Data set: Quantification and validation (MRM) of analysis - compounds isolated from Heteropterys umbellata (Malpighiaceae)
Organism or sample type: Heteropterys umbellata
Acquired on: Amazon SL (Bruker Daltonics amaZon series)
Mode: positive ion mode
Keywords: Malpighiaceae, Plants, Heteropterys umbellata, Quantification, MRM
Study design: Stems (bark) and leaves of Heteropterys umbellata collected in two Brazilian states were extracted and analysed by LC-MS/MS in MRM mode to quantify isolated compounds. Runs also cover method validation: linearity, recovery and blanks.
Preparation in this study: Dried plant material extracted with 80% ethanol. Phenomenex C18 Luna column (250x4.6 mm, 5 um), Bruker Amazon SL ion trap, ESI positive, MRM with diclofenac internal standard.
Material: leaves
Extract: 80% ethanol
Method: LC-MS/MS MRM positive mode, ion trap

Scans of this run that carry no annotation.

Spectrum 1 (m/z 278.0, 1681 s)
mass = 276.2 | h = 95
mass = 277.9 | h = 53
mass = 278.2 | h = 100

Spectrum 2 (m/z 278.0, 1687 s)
mass = 276.2 | h = 33
mass = 276.5 | h = 4
mass = 278.2 | h = 100

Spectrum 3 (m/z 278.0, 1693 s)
mass = 276.2 | h = 48
mass = 278.2 | h = 100

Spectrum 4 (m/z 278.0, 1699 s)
mass = 276.3 | h = 32
mass = 278.1 | h = 100
mass = 278.4 | h = 19

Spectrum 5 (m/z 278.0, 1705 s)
mass = 276.0 | h = 99
mass = 276.3 | h = 40
mass = 278.1 | h = 100
mass = 278.3 | h = 44

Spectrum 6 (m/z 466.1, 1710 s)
mass = 465.0 | h = 100
mass = 465.3 | h = 3
mass = 465.6 | h = 11
mass = 466.3 | h = 44

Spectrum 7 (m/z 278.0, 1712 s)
mass = 276.0 | h = 100
mass = 278.2 | h = 59

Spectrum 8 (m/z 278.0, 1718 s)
mass = 275.5 | h = 9
mass = 276.2 | h = 29
mass = 278.0 | h = 100
mass = 278.2 | h = 4

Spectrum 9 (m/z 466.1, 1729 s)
mass = 464.2 | h = 48
mass = 466.2 | h = 100

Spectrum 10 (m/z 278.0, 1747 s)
mass = 276.2 | h = 4
mass = 277.9 | h = 100
mass = 278.1 | h = 14

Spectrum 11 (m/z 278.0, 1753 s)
mass = 276.2 | h = 33
mass = 278.0 | h = 100
mass = 278.2 | h = 5

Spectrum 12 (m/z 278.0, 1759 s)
mass = 276.0 | h = 9
mass = 276.2 | h = 20
mass = 277.7 | h = 2
mass = 278.0 | h = 100
mass = 278.3 | h = 9

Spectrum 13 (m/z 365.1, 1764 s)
mass = 361.5 | h = 16
mass = 365.1 | h = 100

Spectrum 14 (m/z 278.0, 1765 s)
mass = 276.0 | h = 18
mass = 276.3 | h = 10
mass = 278.0 | h = 100
mass = 278.3 | h = 52

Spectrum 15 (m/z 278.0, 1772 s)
mass = 276.2 | h = 27
mass = 277.6 | h = 10
mass = 278.0 | h = 100
mass = 278.2 | h = 48

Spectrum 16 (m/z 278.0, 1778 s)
mass = 276.0 | h = 16
mass = 276.2 | h = 12
mass = 277.6 | h = 11
mass = 278.0 | h = 100
mass = 278.1 | h = 12
mass = 278.3 | h = 16

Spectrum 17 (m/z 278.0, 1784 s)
mass = 276.1 | h = 46
mass = 278.0 | h = 100
mass = 278.3 | h = 12

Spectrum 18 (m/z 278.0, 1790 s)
mass = 249.3 | h = 5
mass = 276.1 | h = 42
mass = 276.3 | h = 6
mass = 278.0 | h = 100

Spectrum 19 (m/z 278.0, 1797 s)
mass = 249.3 | h = 3
mass = 276.2 | h = 63
mass = 278.0 | h = 100
mass = 278.3 | h = 6

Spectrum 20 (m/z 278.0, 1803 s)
mass = 276.2 | h = 64
mass = 278.1 | h = 100
mass = 278.2 | h = 21

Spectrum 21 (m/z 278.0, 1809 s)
mass = 275.8 | h = 3
mass = 276.2 | h = 46
mass = 278.1 | h = 100

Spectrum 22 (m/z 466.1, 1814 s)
mass = 464.2 | h = 100
mass = 466.1 | h = 3

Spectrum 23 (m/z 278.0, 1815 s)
mass = 275.9 | h = 16
mass = 276.2 | h = 53
mass = 277.6 | h = 5
mass = 278.2 | h = 100
mass = 278.3 | h = 21

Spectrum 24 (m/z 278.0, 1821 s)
mass = 275.9 | h = 18
mass = 276.2 | h = 23
mass = 276.4 | h = 8
mass = 278.0 | h = 100
mass = 278.2 | h = 74

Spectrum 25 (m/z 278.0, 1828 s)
mass = 275.5 | h = 16
mass = 276.3 | h = 7
mass = 278.2 | h = 100

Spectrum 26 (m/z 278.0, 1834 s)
mass = 275.5 | h = 14
mass = 276.0 | h = 9
mass = 277.8 | h = 31
mass = 278.2 | h = 100

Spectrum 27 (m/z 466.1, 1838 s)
mass = 465.0 | h = 100
mass = 465.3 | h = 21
mass = 466.5 | h = 20

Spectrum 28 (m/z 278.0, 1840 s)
mass = 276.1 | h = 69
mass = 276.4 | h = 10
mass = 277.8 | h = 70
mass = 278.2 | h = 100

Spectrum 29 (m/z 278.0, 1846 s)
mass = 275.9 | h = 28
mass = 276.2 | h = 100
mass = 278.1 | h = 93
mass = 278.3 | h = 47

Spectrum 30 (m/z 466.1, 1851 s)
mass = 464.2 | h = 100
mass = 466.2 | h = 74
mass = 466.4 | h = 30

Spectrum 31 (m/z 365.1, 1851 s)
mass = 363.0 | h = 11
mass = 363.2 | h = 5
mass = 365.2 | h = 100

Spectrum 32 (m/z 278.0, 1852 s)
mass = 275.9 | h = 16
mass = 276.2 | h = 42
mass = 278.2 | h = 100

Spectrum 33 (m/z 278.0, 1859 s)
mass = 276.2 | h = 11
mass = 278.2 | h = 100

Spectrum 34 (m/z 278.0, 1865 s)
mass = 276.1 | h = 60
mass = 278.1 | h = 100
mass = 278.2 | h = 8

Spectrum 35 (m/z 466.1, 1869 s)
mass = 216.3 | h = 26
mass = 465.9 | h = 100
mass = 466.2 | h = 20

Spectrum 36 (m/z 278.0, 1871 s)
mass = 276.1 | h = 52
mass = 278.0 | h = 100
mass = 278.3 | h = 15

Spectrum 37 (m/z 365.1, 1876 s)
mass = 363.1 | h = 31
mass = 364.8 | h = 18
mass = 365.1 | h = 100
mass = 365.4 | h = 43

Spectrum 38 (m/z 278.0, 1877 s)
mass = 276.1 | h = 67
mass = 278.1 | h = 100
mass = 278.3 | h = 56

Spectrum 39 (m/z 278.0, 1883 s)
mass = 275.5 | h = 27
mass = 276.2 | h = 100
mass = 278.2 | h = 78

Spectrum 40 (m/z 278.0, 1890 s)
mass = 275.5 | h = 35
mass = 276.3 | h = 65
mass = 278.1 | h = 100

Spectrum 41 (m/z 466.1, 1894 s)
mass = 464.3 | h = 28
mass = 465.9 | h = 29
mass = 466.2 | h = 100

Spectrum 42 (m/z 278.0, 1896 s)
mass = 276.3 | h = 39
mass = 278.1 | h = 100

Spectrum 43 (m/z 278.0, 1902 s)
mass = 276.3 | h = 48
mass = 277.9 | h = 46
mass = 278.1 | h = 100

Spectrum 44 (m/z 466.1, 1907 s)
mass = 464.4 | h = 7
mass = 466.1 | h = 100

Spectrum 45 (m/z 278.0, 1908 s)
mass = 276.0 | h = 14
mass = 276.4 | h = 11
mass = 277.9 | h = 87
mass = 278.2 | h = 100

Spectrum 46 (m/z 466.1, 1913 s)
mass = 464.8 | h = 15
mass = 465.3 | h = 100
mass = 466.2 | h = 69

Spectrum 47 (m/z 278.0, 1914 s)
mass = 276.0 | h = 8
mass = 276.3 | h = 3
mass = 277.9 | h = 33
mass = 278.2 | h = 100

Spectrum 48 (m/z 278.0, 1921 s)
mass = 276.2 | h = 48
mass = 278.1 | h = 100

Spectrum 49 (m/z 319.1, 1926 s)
mass = 317.1 | h = 55
mass = 317.3 | h = 100
mass = 319.1 | h = 96

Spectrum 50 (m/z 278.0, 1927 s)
mass = 275.8 | h = 13
mass = 276.2 | h = 63
mass = 277.9 | h = 66
mass = 278.2 | h = 100

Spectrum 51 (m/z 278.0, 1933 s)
mass = 275.8 | h = 16
mass = 276.0 | h = 9
mass = 278.2 | h = 100

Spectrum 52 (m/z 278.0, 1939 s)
mass = 276.1 | h = 72
mass = 276.3 | h = 14
mass = 278.1 | h = 100

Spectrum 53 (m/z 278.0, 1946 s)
mass = 275.6 | h = 8
mass = 276.3 | h = 69
mass = 278.2 | h = 100

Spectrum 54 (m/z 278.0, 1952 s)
mass = 275.6 | h = 7
mass = 276.1 | h = 10
mass = 276.3 | h = 47
mass = 278.2 | h = 100

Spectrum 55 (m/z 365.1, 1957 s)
mass = 363.2 | h = 23
mass = 365.1 | h = 100
mass = 365.4 | h = 14

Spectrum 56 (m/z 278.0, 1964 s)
mass = 276.2 | h = 100
mass = 278.0 | h = 61
mass = 278.3 | h = 56

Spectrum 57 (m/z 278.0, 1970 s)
mass = 276.2 | h = 57
mass = 278.1 | h = 100
mass = 278.3 | h = 17

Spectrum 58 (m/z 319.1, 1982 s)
mass = 317.0 | h = 27
mass = 319.2 | h = 100

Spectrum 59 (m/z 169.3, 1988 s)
mass = 93.6 | h = 2
mass = 108.6 | h = 3
mass = 109.4 | h = 100
mass = 109.8 | h = 13
mass = 111.3 | h = 4
mass = 113.3 | h = 2
mass = 123.3 | h = 35
mass = 123.7 | h = 6
mass = 141.2 | h = 16
mass = 141.6 | h = 2
mass = 151.0 | h = 23
mass = 151.4 | h = 5
mass = 169.1 | h = 14
mass = 169.5 | h = 2

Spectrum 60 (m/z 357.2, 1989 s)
mass = 115.2 | h = 35
mass = 123.3 | h = 43
mass = 153.2 | h = 48
mass = 169.1 | h = 35
mass = 182.9 | h = 40
mass = 197.0 | h = 72
mass = 209.0 | h = 77
mass = 209.4 | h = 40
mass = 265.0 | h = 43
mass = 283.1 | h = 93
mass = 333.3 | h = 100
mass = 338.2 | h = 40
mass = 339.1 | h = 79
mass = 357.1 | h = 91
